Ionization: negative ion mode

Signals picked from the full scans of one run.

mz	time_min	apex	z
486.040	3.85	2.3e1	-
116.931	3.86	5.4e1	-
629.959	3.86	2.1e1	-
972.107	3.86	1.8e1	-
920.134	3.86	1.8e1	-
193.054	3.86	1.5e1	-
370.109	3.86	1.0e1	-
526.045	3.86	6.3e1	-
443.055	3.86	3.2e1	-
522.018	3.86	2.4e1	-
520.014	3.86	2.3e1	-
183.020	3.86	2.2e1	-
505.064	3.86	1.1e1	-
478.204	3.88	2.2e1	-
700.239	3.89	5.3e1	-
716.123	3.89	5.0e1	-
103.925	3.92	1.0e1	-
549.104	3.92	4.4e1	-
102.954	3.93	1.4e1	-
501.132	3.94	6.7e1	-
1008.055	3.94	6.3e1	-
577.979	3.94	4.4e1	-
526.046	3.94	3.1e1	-
532.985	3.94	2.5e1	-
152.900	3.94	1.9e1	-
861.175	3.95	5.8e1	1
447.053	3.97	3.9e1	-
401.105	3.97	2.7e1	-
473.090	3.97	1.9e1	-
450.059	3.97	1.9e1	-
476.006	3.97	1.8e1	-
455.083	3.98	4.6e1	-
325.098	3.98	4.3e1	-
827.161	3.98	2.6e1	-
511.995	3.98	2.1e1	-
115.925	3.98	1.5e1	-
439.040	3.99	6.1e1	-
611.149	3.99	4.8e1	-
305.971	3.99	2.3e1	-
121.033	3.99	2.1e1	-
786.225	3.99	1.7e1	-
740.215	3.99	1.4e1	-
867.200	3.99	7.1e0	-
734.160	4.00	6.5e1	-
191.036	4.00	2.3e1	-
841.320	4.02	6.9e1	-
667.194	4.02	6.6e1	1
306.081	4.02	1.4e1	-
153.095	4.03	7.1e1	-
813.312	4.03	5.2e1	-
161.046	4.03	5.1e1	-
473.173	4.03	3.7e1	-
161.049	4.03	4.4e1	-
605.099	4.03	3.6e1	-
651.105	4.03	2.9e1	-
113.027	4.03	1.4e1	-
441.110	4.03	1.0e1	-
607.148	4.04	2.6e1	-
422.049	4.04	1.6e1	-
101.025	4.04	1.4e1	-
117.932	4.05	6.1e0	-
134.992	4.08	1.2e1	-
115.923	4.08	9.1e0	-
206.976	4.09	2.2e1	-
146.942	4.10	1.4e1	-
758.224	4.11	1.6e1	-
808.146	4.11	8.9e0	-
624.208	4.12	8.1e0	-
729.246	4.12	6.9e0	-
749.266	4.13	6.1e0	-
534.166	4.14	4.1e1	-
385.125	4.14	3.6e1	-
667.191	4.14	1.8e1	-
697.188	4.14	1.1e1	-
231.078	4.14	8.4e0	-
267.091	4.14	3.6e1	-
657.172	4.15	2.9e1	2
649.670	4.15	2.1e1	-
657.165	4.16	3.3e1	2
205.056	4.16	1.8e1	-
622.111	4.18	2.1e1	-
461.143	4.18	1.7e1	-
206.975	4.18	1.3e1	-
655.254	4.19	1.2e1	-
137.015	4.19	5.0e1	-
389.129	4.19	4.8e1	-
207.030	4.19	2.0e1	-
149.028	4.19	1.9e1	-
115.924	4.19	1.5e1	-
447.055	4.20	7.1e1	-
563.106	4.20	4.3e1	-
551.179	4.20	3.7e1	-
164.046	4.20	3.0e1	-
163.043	4.20	2.7e1	-
566.119	4.20	1.7e1	-
229.024	4.20	1.0e1	-
726.205	4.20	6.1e0	-
514.222	4.21	5.7e1	-
507.164	4.21	4.6e1	-
133.016	4.21	3.2e1	-
351.171	4.21	2.6e1	-
115.005	4.21	2.3e1	-
436.049	4.21	1.4e1	-
152.049	4.21	1.2e1	-
178.983	4.21	7.1e0	-
162.899	4.21	6.1e0	-
747.261	4.22	3.0e1	-
739.216	4.22	2.1e1	-
102.950	4.23	2.6e1	-
591.264	4.24	1.8e1	-
193.055	4.24	1.7e1	-
173.873	4.24	8.9e0	-
183.013	4.25	1.3e1	-
1187.309	4.26	5.5e1	-
695.078	4.26	3.3e1	-
385.116	4.26	2.8e1	-
682.076	4.26	1.7e1	-
784.170	4.26	1.5e1	-
536.970	4.27	2.5e1	-
594.873	4.27	2.1e1	-
777.272	4.27	1.4e1	-
376.042	4.27	1.2e1	-
644.070	4.27	6.1e0	-
968.198	4.28	5.9e1	1
613.207	4.28	2.5e1	-
939.261	4.28	1.8e1	-
656.148	4.28	1.0e1	-
335.050	4.29	6.0e1	-
101.027	4.29	5.5e1	-
161.049	4.29	4.6e1	-
873.288	4.29	1.3e1	-
113.025	4.30	2.6e1	-
405.104	4.30	2.2e1	-
460.132	4.30	2.2e1	-
291.060	4.30	1.6e1	-
431.195	4.31	3.0e1	-
581.193	4.32	5.4e1	-
535.197	4.33	5.7e1	-
115.926	4.33	9.5e0	-
901.265	4.35	3.7e1	-
102.952	4.35	2.5e1	-
146.944	4.35	1.5e1	-
513.210	4.35	5.5e1	-
763.282	4.35	2.4e1	-
162.987	4.35	1.4e1	-
103.924	4.35	1.4e1	-
937.301	4.35	8.1e0	-
441.287	4.36	3.8e1	-
825.258	4.36	2.5e1	-
996.234	4.36	1.5e1	-
385.197	4.38	6.4e1	-
179.062	4.38	1.4e1	-
183.018	4.38	1.4e1	-
802.179	4.38	7.1e0	-
530.112	4.39	4.6e1	-
523.229	4.39	2.5e1	-
699.212	4.39	8.3e0	-
611.198	4.40	6.5e1	-
813.305	4.40	2.9e1	-
633.252	4.40	1.4e1	-
863.279	4.40	1.1e1	-
563.134	4.41	2.1e1	-
729.259	4.41	1.2e1	-
697.214	4.41	3.5e1	1
134.988	4.41	9.6e0	-
134.993	4.42	1.0e1	-
568.135	4.42	7.2e0	-
895.307	4.43	8.1e0	-
229.015	4.43	6.0e0	-
777.260	4.44	2.9e1	1
146.940	4.44	1.7e1	-
118.998	4.44	6.1e0	-
145.933	4.45	9.1e0	-
173.872	4.45	8.1e0	-
112.985	4.45	6.1e0	-
137.012	4.46	4.6e1	-
100.937	4.46	7.1e0	-
829.309	4.47	3.9e1	-
811.288	4.47	2.0e1	-
815.317	4.48	1.7e1	-
423.190	4.49	3.9e1	-
1011.049	4.52	6.7e1	-
557.031	4.52	6.5e1	-
385.149	4.52	6.3e1	-
957.134	4.52	5.6e1	1
692.900	4.52	2.6e1	-
475.078	4.52	1.9e1	-
103.921	4.52	1.0e1	-
977.121	4.53	7.3e1	1
445.040	4.53	5.1e1	-
578.991	4.53	4.7e1	-
545.056	4.53	4.3e1	-
514.193	4.53	3.7e1	-
332.020	4.53	3.5e1	-
226.883	4.53	3.2e1	-
531.977	4.53	1.5e1	-
582.190	4.53	1.0e1	-
331.022	4.54	4.1e1	-
152.899	4.54	3.1e1	-
477.861	4.54	2.2e1	-
